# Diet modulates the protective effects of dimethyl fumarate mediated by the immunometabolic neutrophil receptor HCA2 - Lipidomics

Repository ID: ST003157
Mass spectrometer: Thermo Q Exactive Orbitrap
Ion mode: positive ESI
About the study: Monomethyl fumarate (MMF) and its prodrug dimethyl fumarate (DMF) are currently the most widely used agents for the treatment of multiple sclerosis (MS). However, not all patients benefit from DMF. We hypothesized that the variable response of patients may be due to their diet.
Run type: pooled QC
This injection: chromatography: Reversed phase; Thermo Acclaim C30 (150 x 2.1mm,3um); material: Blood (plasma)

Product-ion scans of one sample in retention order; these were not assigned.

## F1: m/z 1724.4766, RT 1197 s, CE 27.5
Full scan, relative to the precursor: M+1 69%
BEGIN PEAKS
121.102, 12%
135.117, 12%
263.238, 13%
547.476, 22%
549.493, 13%
571.474, 21%
573.490, 22%
575.511, 16%
597.494, 13%
599.505, 100%
600.512, 35%
601.517, 13%
634.030, 10%
639.121, 10%
END PEAKS

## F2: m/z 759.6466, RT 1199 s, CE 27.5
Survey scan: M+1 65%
BEGIN PEAKS
66.957, 9%
83.900, 10%
91.949, 35%
184.074, 100%
185.078, 24%
198.879, 12%
290.686, 11%
523.496, 12%
537.489, 14%
656.291, 12%
759.649, 70%
END PEAKS

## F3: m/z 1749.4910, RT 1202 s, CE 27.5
BEGIN PEAKS
121.102, 19%
135.117, 16%
163.149, 14%
261.223, 14%
263.238, 18%
337.276, 20%
573.494, 31%
575.506, 52%
576.508, 19%
597.486, 50%
598.496, 20%
599.505, 100%
600.507, 45%
601.527, 30%
END PEAKS

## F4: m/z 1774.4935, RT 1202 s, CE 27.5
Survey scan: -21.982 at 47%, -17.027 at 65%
BEGIN PEAKS
133.102, 8%
228.168, 7%
263.235, 8%
313.277, 8%
337.275, 14%
409.739, 8%
573.491, 20%
575.507, 100%
576.508, 22%
597.494, 15%
599.506, 10%
647.507, 14%
1377.082, 10%
1698.514, 10%
END PEAKS

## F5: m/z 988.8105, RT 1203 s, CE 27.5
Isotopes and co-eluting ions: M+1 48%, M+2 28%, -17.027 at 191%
BEGIN PEAKS
72.030, 16%
91.952, 100%
152.071, 19%
325.087, 22%
485.429, 24%
754.321, 21%
END PEAKS

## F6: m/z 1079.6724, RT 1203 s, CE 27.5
BEGIN PEAKS
90.977, 100%
91.949, 48%
91.955, 27%
127.074, 14%
158.965, 74%
184.075, 21%
214.208, 17%
226.952, 23%
339.091, 17%
696.980, 19%
724.774, 16%
923.756, 19%
END PEAKS

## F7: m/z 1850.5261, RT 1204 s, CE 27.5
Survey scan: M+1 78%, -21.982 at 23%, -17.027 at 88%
BEGIN PEAKS
131.086, 13%
135.117, 16%
203.180, 20%
287.240, 13%
313.274, 16%
339.289, 39%
382.839, 12%
538.337, 14%
575.507, 100%
576.511, 16%
601.524, 39%
623.505, 20%
625.517, 24%
647.509, 21%
END PEAKS

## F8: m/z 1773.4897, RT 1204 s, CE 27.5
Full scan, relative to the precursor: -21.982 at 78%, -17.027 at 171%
BEGIN PEAKS
132.998, 14%
139.648, 11%
195.245, 12%
209.260, 16%
226.469, 14%
305.532, 17%
426.232, 17%
489.392, 16%
575.508, 100%
647.510, 25%
END PEAKS

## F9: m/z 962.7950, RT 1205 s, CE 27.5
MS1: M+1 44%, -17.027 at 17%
BEGIN PEAKS
91.950, 100%
95.086, 22%
102.865, 20%
111.985, 20%
183.795, 25%
191.217, 23%
238.817, 26%
343.671, 27%
434.839, 25%
END PEAKS

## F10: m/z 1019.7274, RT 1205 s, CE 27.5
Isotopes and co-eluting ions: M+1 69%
BEGIN PEAKS
83.953, 7%
91.952, 35%
138.827, 7%
212.074, 7%
257.792, 8%
339.290, 9%
647.500, 32%
669.485, 18%
747.142, 10%
910.332, 9%
951.741, 100%
END PEAKS

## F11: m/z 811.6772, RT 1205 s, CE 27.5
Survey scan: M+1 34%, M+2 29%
BEGIN PEAKS
91.953, 65%
168.935, 15%
184.074, 100%
811.679, 93%
END PEAKS

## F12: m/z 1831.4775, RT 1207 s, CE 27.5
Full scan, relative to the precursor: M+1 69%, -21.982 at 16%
BEGIN PEAKS
597.492, 10%
621.489, 11%
647.502, 23%
669.489, 14%
671.506, 10%
901.726, 47%
902.723, 24%
925.722, 22%
926.745, 19%
927.749, 17%
951.745, 100%
952.751, 50%
977.762, 20%
978.769, 9%
END PEAKS

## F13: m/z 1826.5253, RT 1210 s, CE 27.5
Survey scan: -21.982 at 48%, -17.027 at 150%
BEGIN PEAKS
131.085, 48%
149.132, 50%
203.180, 69%
339.291, 66%
430.369, 64%
452.043, 63%
587.188, 61%
599.511, 80%
601.522, 100%
999.976, 75%
1088.912, 77%
END PEAKS

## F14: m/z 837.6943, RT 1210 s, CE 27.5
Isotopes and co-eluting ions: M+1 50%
BEGIN PEAKS
60.056, 37%
60.081, 100%
91.950, 86%
91.955, 30%
95.086, 25%
410.330, 28%
649.374, 28%
790.432, 28%
837.690, 66%
END PEAKS

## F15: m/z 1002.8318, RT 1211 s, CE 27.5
BEGIN PEAKS
73.931, 19%
91.948, 65%
91.954, 100%
93.071, 20%
189.934, 15%
301.078, 18%
882.479, 19%
892.710, 24%
END PEAKS

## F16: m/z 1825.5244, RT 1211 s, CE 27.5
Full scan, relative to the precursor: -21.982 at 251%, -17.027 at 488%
BEGIN PEAKS
151.767, 47%
227.180, 71%
230.036, 60%
307.110, 70%
323.767, 57%
481.935, 72%
625.521, 92%
1773.674, 100%
END PEAKS

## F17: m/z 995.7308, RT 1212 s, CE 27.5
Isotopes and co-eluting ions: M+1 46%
BEGIN PEAKS
91.947, 9%
91.953, 34%
103.083, 5%
262.776, 5%
328.916, 4%
337.418, 4%
601.521, 9%
601.716, 5%
623.502, 17%
645.484, 15%
647.501, 10%
840.316, 4%
884.795, 4%
927.747, 100%
END PEAKS

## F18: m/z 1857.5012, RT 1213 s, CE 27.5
BEGIN PEAKS
645.491, 20%
647.502, 39%
901.729, 36%
902.735, 53%
927.746, 53%
928.746, 29%
951.761, 18%
952.745, 30%
953.767, 56%
977.766, 62%
978.764, 100%
979.764, 17%
1419.916, 17%
1526.813, 17%
END PEAKS

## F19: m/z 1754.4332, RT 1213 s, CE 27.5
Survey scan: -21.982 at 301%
BEGIN PEAKS
223.895, 11%
339.291, 10%
353.247, 10%
395.039, 10%
575.506, 19%
601.523, 12%
602.526, 12%
647.506, 13%
651.544, 12%
875.713, 28%
901.732, 26%
927.747, 15%
951.738, 20%
977.758, 100%
END PEAKS

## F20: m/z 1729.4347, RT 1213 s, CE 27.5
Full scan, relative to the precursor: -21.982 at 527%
BEGIN PEAKS
522.465, 31%
602.520, 51%
603.539, 32%
604.527, 34%
624.516, 33%
647.506, 33%
901.735, 56%
927.748, 38%
951.747, 79%
952.747, 86%
977.763, 100%
978.765, 65%
1042.577, 33%
1397.360, 39%
END PEAKS

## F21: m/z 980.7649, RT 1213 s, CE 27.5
BEGIN PEAKS
85.061, 12%
91.948, 32%
91.954, 24%
145.084, 14%
178.062, 12%
184.074, 46%
235.200, 13%
275.876, 13%
394.118, 14%
635.276, 15%
980.772, 100%
END PEAKS

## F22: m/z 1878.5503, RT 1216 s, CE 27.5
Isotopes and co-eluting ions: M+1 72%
BEGIN PEAKS
175.147, 77%
175.785, 59%
191.858, 63%
339.288, 100%
371.014, 76%
END PEAKS

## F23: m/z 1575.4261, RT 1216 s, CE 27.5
BEGIN PEAKS
495.448, 43%
496.452, 27%
497.455, 40%
521.463, 43%
522.466, 38%
523.470, 51%
524.474, 38%
549.493, 26%
550.492, 36%
577.523, 32%
773.669, 36%
799.683, 91%
825.700, 100%
1492.269, 27%
END PEAKS

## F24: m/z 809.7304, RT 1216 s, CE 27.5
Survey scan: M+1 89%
BEGIN PEAKS
59.061, 56%
67.054, 39%
91.950, 100%
176.024, 42%
232.148, 37%
386.741, 42%
631.331, 48%
662.799, 40%
END PEAKS

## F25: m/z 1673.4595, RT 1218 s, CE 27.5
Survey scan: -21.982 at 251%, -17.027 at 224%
BEGIN PEAKS
203.180, 22%
265.253, 16%
269.229, 24%
310.795, 16%
313.274, 19%
337.275, 33%
339.292, 21%
495.443, 43%
549.489, 28%
575.503, 100%
577.523, 34%
601.520, 68%
623.506, 24%
625.527, 20%
END PEAKS

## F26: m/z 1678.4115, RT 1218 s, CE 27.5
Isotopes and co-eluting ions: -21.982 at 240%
BEGIN PEAKS
547.477, 17%
548.476, 20%
549.490, 33%
550.492, 25%
573.490, 19%
574.495, 27%
575.503, 45%
576.509, 41%
577.508, 19%
601.523, 26%
602.526, 25%
645.488, 15%
901.728, 100%
927.744, 86%
END PEAKS

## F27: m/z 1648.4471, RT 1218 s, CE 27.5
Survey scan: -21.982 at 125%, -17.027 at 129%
BEGIN PEAKS
203.180, 21%
269.226, 23%
299.063, 26%
337.275, 24%
523.469, 23%
549.491, 34%
573.492, 37%
575.505, 100%
576.507, 37%
623.506, 21%
875.588, 19%
939.738, 20%
1380.506, 24%
1516.065, 23%
END PEAKS

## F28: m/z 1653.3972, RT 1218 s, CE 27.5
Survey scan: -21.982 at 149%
BEGIN PEAKS
522.461, 13%
549.488, 13%
550.493, 11%
575.502, 34%
576.501, 28%
577.514, 16%
578.520, 11%
597.487, 15%
621.490, 11%
645.489, 15%
825.703, 11%
877.736, 16%
901.730, 100%
902.732, 97%
END PEAKS

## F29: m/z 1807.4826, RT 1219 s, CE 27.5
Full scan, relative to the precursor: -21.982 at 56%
BEGIN PEAKS
597.488, 17%
645.491, 22%
647.505, 16%
877.733, 41%
901.729, 55%
902.733, 66%
903.747, 38%
927.744, 94%
928.745, 96%
929.749, 26%
953.760, 100%
977.759, 22%
978.768, 34%
979.777, 42%
END PEAKS

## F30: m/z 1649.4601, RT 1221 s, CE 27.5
BEGIN PEAKS
263.238, 24%
495.445, 22%
521.459, 24%
523.474, 26%
547.475, 22%
549.490, 43%
550.491, 17%
573.488, 28%
575.505, 94%
576.508, 41%
599.505, 69%
600.507, 29%
601.521, 100%
602.524, 58%
END PEAKS
